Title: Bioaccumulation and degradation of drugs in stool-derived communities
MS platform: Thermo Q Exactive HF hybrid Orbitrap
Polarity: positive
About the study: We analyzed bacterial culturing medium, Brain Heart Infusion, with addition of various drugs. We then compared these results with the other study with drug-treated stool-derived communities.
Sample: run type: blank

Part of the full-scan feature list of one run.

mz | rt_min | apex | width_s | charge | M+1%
227.0914 | 0.52 | 4.2e5 | 2 | - | -
107.5176 | 0.52 | 2.3e5 | 7 | - | -
120.0257 | 0.52 | 2.2e5 | 10 | - | -
205.0172 | 0.52 | 2.0e5 | 7 | - | -
291.8847 | 0.52 | 2.0e5 | 17 | - | -
90.5074 | 0.52 | 1.8e5 | 2 | - | -
143.9810 | 0.52 | 1.7e5 | 7 | - | -
99.0140 | 0.52 | 3.8e5 | 7 | - | -
181.0145 | 0.52 | 3.5e5 | 18 | - | -
197.0009 | 0.52 | 2.9e5 | 13 | - | -
449.8139 | 0.52 | 2.8e5 | 8 | - | -
95.9738 | 0.52 | 2.2e5 | 11 | - | -
182.0222 | 0.52 | 2.2e5 | 15 | - | -
129.0660 | 0.52 | 2.1e5 | 12 | - | -
313.9287 | 0.52 | 2.1e5 | 15 | - | -
160.9727 | 0.52 | 2.0e5 | 8 | - | -
429.4050 | 0.52 | 1.8e5 | 9 | - | -
190.9783 | 0.52 | 1.5e5 | 16 | - | -
271.0942 | 0.52 | 1.1e5 | 3 | - | -
109.0226 | 0.53 | 7.9e5 | 15 | - | -
188.9786 | 0.53 | 4.9e5 | 22 | - | -
341.9238 | 0.53 | 4.6e5 | 19 | - | -
97.5147 | 0.53 | 4.5e5 | 20 | - | -
312.0531 | 0.53 | 4.0e5 | 2 | - | -
298.0736 | 0.53 | 3.8e5 | 2 | - | -
161.9696 | 0.53 | 3.0e5 | 7 | - | -
111.9847 | 0.53 | 2.2e5 | 7 | - | -
271.1174 | 0.53 | 2.0e5 | 3 | - | -
480.2806 | 0.53 | 1.9e5 | 3 | - | -
98.0139 | 0.53 | 1.8e5 | 14 | - | -
158.9724 | 0.53 | 1.6e5 | 13 | - | -
112.0760 | 0.53 | 1.5e5 | 19 | - | -
468.2799 | 0.53 | 1.5e5 | 4 | - | -
153.0110 | 0.53 | 1.4e5 | 11 | - | -
401.9569 | 0.54 | 3.0e5 | 3 | - | -
310.2223 | 0.54 | 2.5e5 | 8 | - | -
77.9993 | 0.54 | 1.9e5 | 16 | - | -
360.9305 | 0.54 | 7.6e5 | 3 | - | -
325.0483 | 0.54 | 6.1e5 | 2 | - | -
172.0056 | 0.54 | 5.5e5 | 2 | - | -
212.0370 | 0.54 | 4.9e5 | 2 | - | -
284.0217 | 0.54 | 2.9e5 | 3 | - | -
236.1493 | 0.54 | 2.6e5 | 6 | - | -
501.8818 | 0.54 | 2.5e5 | 2 | - | -
239.0114 | 0.54 | 2.5e5 | 3 | - | -
261.0058 | 0.54 | 2.1e5 | 2 | - | -
197.9848 | 0.54 | 1.8e5 | 2 | - | -
336.1654 | 0.54 | 1.7e5 | 2 | - | -
183.0009 | 0.54 | 1.5e5 | 2 | - | -
359.9464 | 0.54 | 1.5e5 | 2 | - | -
197.1287 | 0.54 | 1.2e5 | 2 | - | -
72.9376 | 0.55 | 3.4e5 | 20 | - | -
680.4803 | 0.55 | 3.4e5 | 2 | - | -
144.9877 | 0.55 | 3.3e5 | 6 | - | -
126.0745 | 0.55 | 3.0e5 | 15 | - | -
116.0821 | 0.55 | 2.4e5 | 3 | - | -
239.1489 | 0.55 | 2.3e5 | 2 | - | -
187.9846 | 0.55 | 2.0e5 | 17 | - | -
304.8918 | 0.55 | 1.6e5 | 15 | - | -
133.0609 | 0.55 | 1.4e5 | 24 | - | -
298.0374 | 0.55 | 1.2e5 | 8 | - | -
110.5221 | 0.56 | 7.6e5 | 5 | - | -
190.1187 | 0.56 | 7.6e5 | 2 | - | -
99.5126 | 0.56 | 3.4e5 | 7 | - | -
270.0424 | 0.56 | 3.1e5 | 2 | - | -
333.1919 | 0.56 | 3.0e5 | 10 | - | -
151.0966 | 0.56 | 2.8e5 | 25 | - | -
233.1385 | 0.56 | 1.9e5 | 3 | - | -
314.8498 | 0.56 | 1.7e5 | 12 | - | -
182.9776 | 0.56 | 4.6e5 | 7 | - | -
212.1007 | 0.56 | 2.4e5 | 2 | - | -
357.8234 | 0.56 | 2.0e5 | 10 | - | -
170.9852 | 0.57 | 2.2e5 | 17 | - | -
155.9937 | 0.57 | 1.6e5 | 8 | - | -
214.1455 | 0.57 | 1.0e5 | 5 | - | -
110.5221 | 0.58 | 8.7e5 | 6 | - | -
182.9757 | 0.58 | 5.2e5 | 24 | - | -
157.0353 | 0.58 | 4.9e5 | 3 | - | -
407.8235 | 0.58 | 3.9e5 | 15 | - | -
183.9844 | 0.58 | 2.7e5 | 7 | - | -
84.0448 | 0.58 | 2.4e5 | 16 | - | -
120.0480 | 0.58 | 1.8e5 | 3 | - | -
170.1176 | 0.58 | 1.7e5 | 5 | - | -
324.8765 | 0.58 | 1.1e5 | 2 | - | -
304.9023 | 0.58 | 1.1e5 | 10 | - | -
159.1493 | 0.58 | 1.0e5 | 4 | - | -
130.0977 | 0.58 | 9.4e4 | 6 | - | -
403.8291 | 0.58 | 8.6e4 | 3 | - | -
365.9028 | 0.58 | 2.9e5 | 3 | - | -
196.9567 | 0.58 | 2.9e5 | 4 | - | -
217.9772 | 0.58 | 2.8e5 | 3 | - | -
182.9976 | 0.58 | 2.4e5 | 5 | - | -
182.9694 | 0.58 | 2.2e5 | 6 | - | -
708.5112 | 0.58 | 2.1e5 | 31 | - | -
63.9983 | 0.58 | 1.7e5 | 5 | - | -
175.9829 | 0.58 | 1.7e5 | 3 | - | -
224.9884 | 0.58 | 1.5e5 | 4 | - | -
183.6807 | 0.58 | 1.3e5 | 14 | - | -
112.9563 | 0.58 | 1.3e5 | 12 | - | -
360.8207 | 0.58 | 1.2e5 | 3 | - | -
155.1179 | 0.58 | 1.1e5 | 51 | - | -
82.2292 | 0.58 | 9.7e4 | 8 | - | -
129.1024 | 0.58 | 9.6e4 | 8 | - | -
109.5218 | 0.59 | 2.7e5 | 13 | - | -
203.0914 | 0.59 | 2.3e5 | 2 | - | -
364.7979 | 0.59 | 2.2e5 | 12 | - | -
215.0877 | 0.59 | 1.2e5 | 3 | - | -
287.8984 | 0.59 | 1.1e5 | 5 | - | -
185.0810 | 0.59 | 1.1e5 | 2 | - | -
187.1264 | 0.59 | 8.6e4 | 5 | - | -
256.0268 | 0.60 | 4.6e5 | 3 | - | -
80.0211 | 0.60 | 3.6e5 | 4 | - | -
398.0943 | 0.60 | 2.4e5 | 6 | - | -
396.9778 | 0.60 | 1.6e5 | 2 | - | -
391.2841 | 0.60 | 9.4e4 | 3 | - | -
345.9310 | 0.61 | 2.3e5 | 2 | - | -
126.1366 | 0.61 | 1.3e5 | 22 | - | -
221.9942 | 0.61 | 9.5e4 | 3 | - | -
159.9733 | 0.61 | 9.2e4 | 8 | - | -
136.1122 | 0.61 | 4.7e5 | 4 | - | -
92.0373 | 0.61 | 4.2e5 | 95 | - | -
96.9722 | 0.61 | 1.6e5 | 3 | - | -
144.9887 | 0.61 | 1.3e5 | 7 | - | -
342.0636 | 0.61 | 1.2e5 | 5 | - | -
318.9077 | 0.61 | 1.1e5 | 12 | - | -
82.2279 | 0.61 | 1.1e5 | 11 | - | -
61.0112 | 0.61 | 1.1e5 | 3 | - | -
229.1546 | 0.61 | 9.4e4 | 2 | - | -
139.9987 | 0.62 | 3.5e5 | 23 | - | -
184.9893 | 0.62 | 2.6e5 | 6 | - | -
201.9993 | 0.62 | 1.7e5 | 15 | - | -
139.0948 | 0.62 | 1.4e5 | 5 | - | -
198.1909 | 0.62 | 1.3e5 | 3 | - | -
131.9300 | 0.62 | 1.1e5 | 11 | - | -
184.0179 | 0.62 | 1.1e5 | 7 | - | -
330.9305 | 0.62 | 1.0e5 | 7 | - | -
344.2279 | 0.62 | 9.9e4 | 4 | - | -
214.1470 | 0.62 | 9.4e4 | 11 | - | -
99.0808 | 0.62 | 8.6e4 | 2 | - | -
60.0643 | 0.62 | 7.1e4 | 3 | - | -
264.1443 | 0.63 | 3.6e5 | 7 | - | -
79.0093 | 0.63 | 1.2e5 | 2 | - | -
309.8951 | 0.63 | 1.2e5 | 10 | - | -
141.1387 | 0.63 | 8.9e4 | 3 | - | -
144.9505 | 0.63 | 8.1e4 | 9 | - | -
141.0659 | 0.63 | 7.1e4 | 9 | - | -
355.8763 | 0.63 | 4.5e5 | 19 | - | -
336.8027 | 0.63 | 1.9e5 | 17 | - | -
320.8846 | 0.63 | 1.9e5 | 10 | - | -
464.7228 | 0.63 | 1.8e5 | 11 | - | -
409.8205 | 0.63 | 1.7e5 | 9 | - | -
507.7499 | 0.63 | 1.5e5 | 7 | - | -
90.5074 | 0.63 | 1.4e5 | 13 | - | -
108.5178 | 0.63 | 1.3e5 | 6 | - | -
273.0534 | 0.63 | 1.3e5 | 8 | - | -
582.5927 | 0.63 | 1.2e5 | 5 | - | -
287.8793 | 0.63 | 1.0e5 | 5 | - | -
185.1147 | 0.63 | 8.4e4 | 6 | - | -
132.1300 | 0.63 | 7.3e4 | 3 | - | -
139.0503 | 0.64 | 1.4e5 | 10 | - | -
163.9650 | 0.64 | 1.2e5 | 8 | - | -
213.1486 | 0.64 | 1.0e5 | 4 | - | -
334.9101 | 0.64 | 8.7e4 | 4 | - | -
505.7494 | 0.65 | 3.3e5 | 11 | - | -
99.0141 | 0.65 | 2.9e5 | 7 | - | -
242.0223 | 0.65 | 1.5e5 | 19 | - | -
192.1018 | 0.65 | 1.3e5 | 3 | - | -
189.1234 | 0.65 | 1.2e5 | 22 | - | -
385.2455 | 0.65 | 1.1e5 | 6 | - | -
460.2701 | 0.65 | 9.1e4 | 2 | - | -
145.0144 | 0.65 | 8.3e4 | 6 | - | -
183.0312 | 0.65 | 3.2e5 | 15 | - | -
172.1333 | 0.65 | 1.6e5 | 9 | - | -
111.5220 | 0.65 | 1.3e5 | 5 | - | -
328.8926 | 0.65 | 1.2e5 | 3 | - | -
85.0846 | 0.65 | 9.7e4 | 6 | - | -
204.9915 | 0.65 | 9.3e4 | 8 | - | -
302.9158 | 0.66 | 3.2e5 | 12 | - | -
100.5103 | 0.66 | 1.1e5 | 6 | - | -
141.9896 | 0.66 | 1.1e5 | 22 | - | -
117.0741 | 0.66 | 8.7e4 | 2 | - | -
366.7980 | 0.67 | 1.4e5 | 10 | - | -
163.9906 | 0.67 | 9.4e4 | 9 | - | -
610.6235 | 0.67 | 7.7e4 | 3 | - | -
170.0964 | 0.67 | 7.6e4 | 6 | - | -
130.9665 | 0.67 | 2.3e5 | 22 | - | -
242.0111 | 0.67 | 2.0e5 | 2 | - | -
191.9623 | 0.67 | 8.6e4 | 5 | - | -
197.1676 | 0.67 | 8.6e4 | 4 | - | -
276.8968 | 0.67 | 8.6e4 | 4 | - | -
228.2325 | 0.67 | 7.6e4 | 4 | - | -
245.1288 | 0.67 | 7.4e4 | 4 | - | -
199.9753 | 0.68 | 6.4e5 | 7 | - | -
396.9029 | 0.68 | 1.5e5 | 11 | - | -
404.8160 | 0.68 | 1.3e5 | 7 | - | -
437.7965 | 0.68 | 1.2e5 | 9 | - | -
478.8227 | 0.68 | 1.2e5 | 9 | - | -
114.9670 | 0.68 | 1.2e5 | 15 | - | -
437.8139 | 0.68 | 1.1e5 | 5 | - | -
108.0447 | 0.68 | 1.0e5 | 15 | - | -
160.9694 | 0.68 | 1.0e5 | 9 | - | -
169.0973 | 0.68 | 7.4e4 | 3 | - | -
203.1394 | 0.69 | 9.9e4 | 5 | - | -
179.0638 | 0.69 | 7.9e4 | 5 | - | -
237.1962 | 0.70 | 2.2e5 | 5 | - | -
295.0376 | 0.70 | 1.0e5 | 3 | - | -
201.9759 | 0.70 | 9.9e4 | 5 | - | -
159.1209 | 0.70 | 6.7e4 | 2 | - | -
154.1227 | 0.70 | 6.6e4 | 2 | - | -
299.9127 | 0.70 | 4.1e5 | 8 | - | -
182.9776 | 0.70 | 4.0e5 | 16 | - | -
182.9387 | 0.70 | 2.6e5 | 3 | - | -
182.9992 | 0.70 | 2.2e5 | 9 | - | -
182.2937 | 0.70 | 1.3e5 | 9 | - | -
241.0020 | 0.70 | 1.2e5 | 8 | - | -
139.1118 | 0.70 | 9.5e4 | 3 | - | -
435.8195 | 0.70 | 7.9e4 | 4 | - | -
165.0911 | 0.70 | 7.0e4 | 4 | - | -
110.5221 | 0.71 | 6.0e5 | 6 | - | -
331.0774 | 0.71 | 1.7e5 | 5 | - | -
214.0330 | 0.71 | 1.1e5 | 15 | - | -
208.1544 | 0.71 | 9.3e4 | 8 | - | -
263.0578 | 0.71 | 9.3e4 | 11 | - | -
105.0702 | 0.71 | 9.0e4 | 12 | - | -
140.1070 | 0.71 | 8.5e4 | 8 | - | -
183.0326 | 0.72 | 1.9e5 | 3 | - | -
194.1177 | 0.72 | 1.5e5 | 7 | - | -
260.1497 | 0.72 | 1.1e5 | 4 | - | -
218.2115 | 0.72 | 8.7e4 | 3 | - | -
183.9849 | 0.72 | 3.1e5 | 7 | - | -
331.9151 | 0.72 | 2.6e5 | 3 | - | -
216.0953 | 0.72 | 1.7e5 | 5 | - | -
191.9623 | 0.72 | 8.9e4 | 4 | - | -
220.1697 | 0.73 | 1.1e5 | 65 | - | -
234.0973 | 0.74 | 1.6e5 | 3 | - | -
182.9696 | 0.74 | 1.4e5 | 5 | - | -
224.9886 | 0.74 | 1.3e5 | 6 | - | -
206.1903 | 0.74 | 1.2e5 | 5 | - | -
132.1297 | 0.74 | 8.9e4 | 32 | - | -
259.1475 | 0.74 | 8.0e4 | 3 | - | -
182.9414 | 0.74 | 3.0e5 | 20 | - | -
181.1627 | 0.74 | 1.3e5 | 19 | - | -
111.5219 | 0.74 | 1.1e5 | 5 | - | -
309.8953 | 0.74 | 9.0e4 | 3 | - | -
131.0817 | 0.74 | 7.9e4 | 3 | - | -
396.2930 | 0.74 | 7.9e4 | 4 | - | -
209.1536 | 0.74 | 6.9e4 | 4 | - | -
196.1589 | 0.75 | 1.7e5 | 8 | - | -
200.9724 | 0.75 | 1.2e5 | 11 | - | -
208.1081 | 0.75 | 1.1e5 | 27 | - | -
103.0505 | 0.75 | 1.0e5 | 2 | - | -
154.0863 | 0.75 | 9.5e4 | 8 | - | -
336.3109 | 0.75 | 9.0e4 | 4 | - | -
371.3160 | 0.75 | 8.4e4 | 4 | - | -
103.0545 | 0.75 | 8.2e4 | 6 | - | -
150.1277 | 0.75 | 7.0e4 | 7 | - | -
348.0303 | 0.76 | 1.2e5 | 6 | - | -
187.1265 | 0.76 | 1.1e5 | 15 | - | -
202.9751 | 0.76 | 9.6e4 | 10 | - | -
235.1189 | 0.76 | 8.3e4 | 7 | - | -
183.0002 | 0.77 | 1.3e5 | 10 | - | -
334.1866 | 0.77 | 6.7e4 | 3 | - | -
158.0966 | 0.77 | 6.1e4 | 3 | - | -
269.0221 | 0.77 | 3.0e5 | 3 | - | -
227.9955 | 0.77 | 2.9e5 | 2 | - | -
402.9572 | 0.77 | 1.8e5 | 7 | - | -
77.0395 | 0.77 | 1.7e5 | 15 | - | -
129.1024 | 0.77 | 1.4e5 | 5 | - | -
582.5927 | 0.77 | 1.3e5 | 5 | - | -
424.9777 | 0.77 | 1.3e5 | 6 | - | -
214.1463 | 0.77 | 1.3e5 | 25 | - | -
336.2019 | 0.77 | 1.1e5 | 5 | - | -
99.0920 | 0.77 | 1.1e5 | 10 | - | -
460.2693 | 0.77 | 1.1e5 | 6 | - | -
172.1526 | 0.77 | 8.8e4 | 3 | - | -
142.9560 | 0.77 | 8.0e4 | 4 | - | -
102.1469 | 0.77 | 8.0e4 | 17 | - | -
260.1496 | 0.77 | 7.5e4 | 2 | - | -
330.2638 | 0.77 | 7.1e4 | 10 | - | -
108.5178 | 0.77 | 7.0e4 | 5 | - | -
502.8819 | 0.78 | 3.3e5 | 8 | 1 | 29
373.9258 | 0.78 | 1.9e5 | 2 | - | -
238.0533 | 0.78 | 1.4e5 | 6 | - | -
452.9341 | 0.78 | 1.2e5 | 9 | - | -
237.0563 | 0.78 | 1.2e5 | 6 | - | -
230.2479 | 0.78 | 1.0e5 | 9 | - | -
249.1962 | 0.78 | 8.9e4 | 3 | - | -
310.2223 | 0.78 | 8.1e4 | 3 | - | -
300.2018 | 0.78 | 7.9e4 | 2 | - | -
258.1102 | 0.78 | 5.9e4 | 4 | - | -
339.0800 | 0.79 | 3.2e5 | 6 | - | -
123.0968 | 0.79 | 3.0e5 | 4 | - | -
319.0741 | 0.79 | 2.5e5 | 7 | - | -
423.9779 | 0.79 | 2.5e5 | 8 | - | -
668.9605 | 0.79 | 1.1e5 | 4 | - | -
286.0249 | 0.79 | 9.3e4 | 4 | - | -
290.2690 | 0.79 | 8.5e4 | 3 | - | -
134.1177 | 0.79 | 8.4e4 | 4 | - | -
277.0795 | 0.79 | 2.3e5 | 6 | - | -
340.0751 | 0.79 | 2.1e5 | 7 | - | -
299.0485 | 0.79 | 2.0e5 | 6 | - | -
113.0712 | 0.79 | 1.3e5 | 27 | - | -
640.9656 | 0.79 | 1.0e5 | 5 | - | -
290.1598 | 0.79 | 8.0e4 | 3 | - | -
391.2843 | 0.79 | 7.9e4 | 2 | - | -
203.1392 | 0.79 | 7.8e4 | 6 | - | -
279.0369 | 0.79 | 5.9e4 | 5 | - | -
298.0534 | 0.80 | 7.1e5 | 6 | 1 | 12
326.0484 | 0.80 | 5.3e5 | 5 | - | -
523.0310 | 0.80 | 3.8e5 | 5 | 1 | 27
99.0141 | 0.80 | 2.7e5 | 2 | - | -
384.9466 | 0.80 | 2.4e5 | 7 | - | -
385.0743 | 0.80 | 2.1e5 | 2 | - | -
278.0477 | 0.80 | 2.0e5 | 6 | - | -
250.1286 | 0.80 | 1.4e5 | 9 | - | -
121.1014 | 0.80 | 1.4e5 | 8 | - | -
279.0798 | 0.80 | 1.3e5 | 4 | - | -
422.0988 | 0.80 | 1.2e5 | 3 | - | -
257.1432 | 0.80 | 9.9e4 | 4 | - | -
285.0217 | 0.81 | 6.8e5 | 6 | - | -
450.0657 | 0.81 | 5.6e5 | 3 | 2 | 54
661.1151 | 0.81 | 5.6e5 | 3 | 1 | 41
445.0879 | 0.81 | 3.2e5 | 4 | - | -
464.1326 | 0.81 | 2.3e5 | 4 | - | -
260.1255 | 0.81 | 2.2e5 | 5 | - | -
421.1107 | 0.81 | 1.9e5 | 5 | - | -
316.0195 | 0.81 | 1.3e5 | 4 | - | -
541.0413 | 0.81 | 1.3e5 | 5 | - | -
449.0674 | 0.81 | 1.3e5 | 2 | - | -
484.9992 | 0.81 | 9.3e4 | 3 | - | -
195.0272 | 0.81 | 8.5e4 | 5 | - | -
198.1491 | 0.81 | 8.4e4 | 10 | - | -
215.1391 | 0.81 | 7.1e4 | 5 | - | -
564.0574 | 0.81 | 2.8e5 | 5 | - | -
329.1755 | 0.81 | 1.7e5 | 7 | - | -
234.0577 | 0.81 | 8.1e4 | 2 | - | -
159.1493 | 0.81 | 7.8e4 | 19 | - | -
171.1015 | 0.81 | 7.5e4 | 3 | - | -
184.0906 | 0.81 | 5.5e4 | 2 | - | -
307.0038 | 0.82 | 3.0e5 | 7 | - | -
415.9443 | 0.82 | 9.7e4 | 8 | - | -
145.9793 | 0.82 | 9.7e4 | 4 | - | -
140.1264 | 0.82 | 8.1e4 | 5 | - | -
322.9777 | 0.82 | 6.2e4 | 5 | - | -
110.5221 | 0.83 | 4.8e5 | 12 | - | -
124.0759 | 0.83 | 3.5e5 | 8 | - | -
274.2741 | 0.83 | 3.1e5 | 10 | - | -
288.2898 | 0.83 | 3.0e5 | 3 | - | -
325.0650 | 0.83 | 1.8e5 | 7 | - | -
196.1799 | 0.83 | 1.6e5 | 8 | - | -
429.9693 | 0.83 | 1.5e5 | 8 | - | -
137.9986 | 0.83 | 1.1e5 | 17 | - | -
88.0397 | 0.83 | 1.1e5 | 13 | - | -
251.0469 | 0.83 | 1.1e5 | 5 | - | -
174.1278 | 0.83 | 9.5e4 | 27 | - | -
139.0867 | 0.83 | 9.0e4 | 6 | - | -
224.9960 | 0.83 | 8.7e4 | 9 | - | -
124.1122 | 0.83 | 6.8e4 | 2 | - | -
242.0111 | 0.83 | 4.6e5 | 10 | - | -
117.1469 | 0.83 | 1.4e5 | 22 | - | -
144.0656 | 0.83 | 8.5e4 | 7 | - | -
139.1119 | 0.83 | 7.7e4 | 4 | - | -
203.1262 | 0.83 | 7.5e4 | 7 | - | -
182.9392 | 0.84 | 1.9e5 | 13 | - | -
154.1227 | 0.84 | 9.0e4 | 7 | - | -
212.1183 | 0.85 | 1.7e5 | 13 | - | -
239.1489 | 0.85 | 9.8e4 | 6 | - | -
146.0601 | 0.85 | 7.9e4 | 10 | - | -
262.1651 | 0.85 | 7.4e4 | 2 | - | -
183.6808 | 0.85 | 7.3e4 | 5 | - | -
130.1592 | 0.85 | 5.6e5 | 8 | - | -
219.1744 | 0.85 | 1.9e5 | 8 | - | -
201.9990 | 0.85 | 1.2e5 | 7 | - | -
357.8234 | 0.85 | 1.0e5 | 17 | - | -
95.0495 | 0.85 | 9.7e4 | 16 | - | -
153.0110 | 0.85 | 9.4e4 | 12 | - | -
160.9693 | 0.85 | 7.7e4 | 9 | - | -
167.0817 | 0.85 | 7.5e4 | 11 | - | -
380.3373 | 0.85 | 7.4e4 | 6 | - | -
209.1535 | 0.85 | 6.9e4 | 5 | - | -
169.0972 | 0.85 | 6.6e4 | 5 | - | -
387.9414 | 0.86 | 1.6e5 | 10 | - | -
117.0742 | 0.86 | 9.7e4 | 46 | - | -
464.7227 | 0.86 | 9.6e4 | 5 | - | -
69.0704 | 0.86 | 9.4e4 | 10 | - | -
304.8919 | 0.86 | 9.3e4 | 24 | - | -
507.7499 | 0.86 | 7.0e4 | 3 | - | -
82.2280 | 0.86 | 6.0e4 | 7 | - | -
190.9670 | 0.86 | 6.0e4 | 7 | - | -
180.1020 | 0.87 | 1.5e5 | 4 | - | -
359.9099 | 0.87 | 1.2e5 | 4 | - | -
306.9018 | 0.87 | 1.1e5 | 12 | - | -
331.0022 | 0.87 | 1.1e5 | 5 | - | -
336.8027 | 0.87 | 9.6e4 | 12 | - | -
173.0008 | 0.87 | 9.0e4 | 22 | - | -
141.1023 | 0.87 | 7.0e4 | 7 | - | -
81.0452 | 0.87 | 6.8e4 | 7 | - | -
309.8954 | 0.87 | 6.5e4 | 7 | - | -
156.1021 | 0.87 | 5.4e4 | 4 | - | -
355.8763 | 0.88 | 3.1e5 | 32 | - | -
